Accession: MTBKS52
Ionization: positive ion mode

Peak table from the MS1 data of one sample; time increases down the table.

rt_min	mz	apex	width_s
16.41	589.537	1.5e1	3
16.41	663.659	1.4e1	5
16.41	612.647	1.3e1	5
16.41	408.353	1.2e1	4
16.42	590.562	4.6e1	8
16.42	567.560	2.7e1	5
16.42	553.545	2.7e1	4
16.42	661.644	2.0e1	6
16.42	105.954	1.3e1	10
16.42	658.487	9.1e0	5
16.43	620.601	5.3e1	19
16.43	624.640	3.4e1	2
16.43	111.520	1.8e1	8
16.44	182.191	4.2e1	3
16.44	646.617	3.8e1	7
16.44	604.570	3.6e1	3
16.44	674.644	3.1e1	4
16.44	526.522	3.1e1	4
16.44	676.652	2.4e1	5
16.44	473.353	2.1e1	3
16.44	415.300	2.0e1	4
16.44	484.480	1.3e1	5
16.44	599.509	1.0e1	5
16.45	644.603	3.0e1	12
16.45	558.494	2.1e1	6
16.45	637.639	1.9e1	5
16.46	632.598	3.2e1	4
16.46	407.328	2.0e1	2
16.46	633.588	1.9e1	4
16.46	355.278	1.6e1	8
16.46	566.559	5.4e1	20
16.46	663.445	2.6e1	3
16.46	619.601	2.5e1	4
16.46	273.163	1.8e1	3
16.46	526.414	1.4e1	4
16.46	519.457	1.3e1	6
16.46	147.932	1.2e1	5
16.46	113.965	9.1e0	6
16.47	568.569	5.0e1	8
16.47	112.090	2.2e1	8
16.47	487.364	2.2e1	4
16.47	102.070	7.1e0	4
16.48	552.538	4.4e1	3
16.48	143.960	3.4e1	7
16.48	793.542	2.8e1	4
16.48	494.452	1.3e1	4
16.48	241.884	1.1e1	5
16.49	636.656	3.4e1	4
16.49	593.581	3.1e1	7
16.49	567.572	2.0e1	5
16.49	243.882	1.6e1	3
16.49	691.516	1.2e1	4
16.49	649.666	1.2e1	4
16.50	540.537	3.8e1	4
16.50	313.230	2.9e1	4
16.50	170.098	1.9e1	5
16.50	500.518	1.5e1	5
16.51	618.581	3.8e1	4
16.51	749.536	3.1e1	4
16.51	591.395	1.6e1	4
16.51	171.152	1.3e1	7
16.51	383.316	1.0e1	6
16.52	182.189	4.1e1	8
16.52	622.614	3.8e1	9
16.52	660.638	2.7e1	4
16.52	110.021	2.1e1	8
16.52	688.672	2.1e1	2
16.52	590.563	5.3e1	7
16.52	594.593	5.3e1	15
16.52	562.523	3.6e1	11
16.52	596.601	3.5e1	9
16.52	579.567	2.4e1	6
16.52	553.520	1.8e1	3
16.52	434.353	1.1e1	5
16.53	636.644	3.5e1	5
16.53	385.289	3.2e1	10
16.53	813.509	2.8e1	4
16.53	399.303	2.7e1	7
16.53	341.268	2.4e1	4
16.53	631.592	2.0e1	3
16.53	391.293	1.8e1	7
16.54	650.639	4.0e1	4
16.54	103.958	2.9e1	14
16.54	565.544	2.3e1	7
16.54	689.523	1.9e1	4
16.54	508.467	1.8e1	3
16.55	580.567	5.0e1	9
16.55	578.565	4.9e1	7
16.55	705.496	2.6e1	5
16.55	658.613	2.5e1	3
16.55	484.374	2.3e1	4
16.55	597.597	1.7e1	4
16.55	621.415	1.5e1	6
16.55	528.554	1.3e1	4
16.56	592.578	5.4e1	10
16.56	554.558	4.2e1	6
16.56	576.542	4.2e1	10
16.56	401.282	3.9e1	8
16.56	536.510	3.6e1	3
16.56	795.521	1.4e1	3
